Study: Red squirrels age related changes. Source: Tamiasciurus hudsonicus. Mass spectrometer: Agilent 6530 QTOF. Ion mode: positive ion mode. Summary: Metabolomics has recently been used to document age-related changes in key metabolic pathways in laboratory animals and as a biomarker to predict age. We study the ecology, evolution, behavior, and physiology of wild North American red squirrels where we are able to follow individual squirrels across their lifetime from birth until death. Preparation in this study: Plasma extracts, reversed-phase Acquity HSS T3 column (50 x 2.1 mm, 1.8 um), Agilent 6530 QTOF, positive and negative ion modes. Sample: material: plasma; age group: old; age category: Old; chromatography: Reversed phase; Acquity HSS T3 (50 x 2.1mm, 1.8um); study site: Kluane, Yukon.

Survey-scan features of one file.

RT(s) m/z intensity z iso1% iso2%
31 110.009 1.2e5 1 16 14
31 151.035 4.9e4 1 19 16
32 146.165 4.8e4 - - -
32 147.113 4.7e4 1 7 -
33 702.865 7.5e4 1 11 -
33 770.852 6.5e4 1 12 5
33 838.839 6.5e4 1 15 4
33 906.827 4.0e4 1 16 -
33 974.816 2.9e4 - - -
34 226.952 4.7e5 1 3 1
34 90.977 1.7e5 1 1 -
34 158.964 1.3e5 1 3 -
34 430.915 1.2e5 1 8 3
34 362.927 9.6e4 1 6 -
34 498.902 7.1e4 1 8 3
34 566.889 6.8e4 1 9 4
34 242.926 5.7e4 - - -
34 634.877 5.3e4 1 11 5
34 294.939 2.9e4 - - -
34 446.889 2.0e4 - - -
34 420.886 1.9e4 - - -
35 216.923 1.2e5 - - -
35 218.920 3.7e4 - - -
35 352.898 2.1e4 - - -
36 280.092 3.0e4 - - -
36 206.894 2.9e4 - - -
36 208.891 1.9e4 - - -
37 80.948 9.2e4 - - -
37 134.117 4.3e4 - - -
37 82.945 2.9e4 - - -
39 61.024 2.0e5 - - -
39 121.051 2.0e4 - - -
39 193.133 2.7e5 1 9 -
40 132.057 2.7e5 - - -
40 154.037 2.9e4 - - -
40 423.045 2.8e4 1 16 34
40 365.085 2.3e5 1 13 3
40 707.210 2.5e4 - - -
42 257.146 2.0e4 - - -
43 140.067 3.3e4 - - -
43 151.143 3.1e4 1 9 -
44 193.153 3.7e4 1 10 -
44 159.017 2.9e4 - - -
45 162.111 2.2e4 1 10 -
46 215.016 2.5e4 1 8 -
51 135.004 1.9e4 - - -
54 118.087 8.2e5 1 6 1
54 72.082 6.3e5 1 5 -
55 130.050 1.0e5 1 7 -
56 204.123 1.7e5 1 11 -
58 130.087 5.4e5 1 7 1
58 84.081 4.1e4 1 6 -
58 152.062 3.1e4 - - -
59 159.027 7.5e4 1 7 -
59 318.121 2.2e4 1 20 -
59 160.097 2.0e4 1 10 -
60 150.059 4.1e5 1 6 -
60 133.033 6.7e4 1 6 -
60 104.054 3.5e4 1 7 6
61 169.037 1.9e4 - - -
62 291.229 5.0e4 1 17 3
63 146.119 8.1e5 1 8 -
66 123.056 4.0e4 1 8 -
67 137.047 5.2e5 1 6 -
67 295.068 3.9e4 1 14 -
71 139.053 2.4e4 - - -
73 130.054 7.1e4 1 7 -
74 129.054 1.5e5 - - -
75 290.136 3.2e4 - - -
77 153.041 1.1e5 1 10 2
78 160.098 2.7e4 1 11 -
80 136.075 8.1e4 - - -
81 182.081 1.1e6 1 10 1
81 165.054 1.7e5 1 10 -
81 204.063 1.8e4 1 12 -
92 132.102 2.8e6 1 7 1
92 86.097 1.3e6 1 5 -
92 291.070 5.4e4 1 13 3
93 559.152 9.6e4 1 25 5
93 154.083 2.4e4 1 10 -
99 218.139 7.3e4 1 12 -
104 131.075 1.3e5 - - -
108 445.184 4.2e4 1 25 -
110 293.244 2.2e4 1 17 -
110 153.065 4.5e4 - - -
113 137.046 9.7e5 1 7 -
113 269.089 4.0e5 1 12 2
113 537.170 2.0e5 1 24 5
113 284.099 3.4e4 1 14 -
116 162.059 3.1e5 1 8 5
134 209.092 2.2e5 1 11 5
134 192.066 6.2e4 1 14 -
140 173.078 8.9e4 1 7 -
147 141.959 2.0e4 - - -
154 166.052 2.6e6 1 10 1
154 120.049 5.4e5 1 9 -
154 188.033 3.2e4 1 11 -
155 149.026 2.1e4 1 13 -
170 141.959 2.0e4 - - -
171 232.154 4.6e4 1 14 2
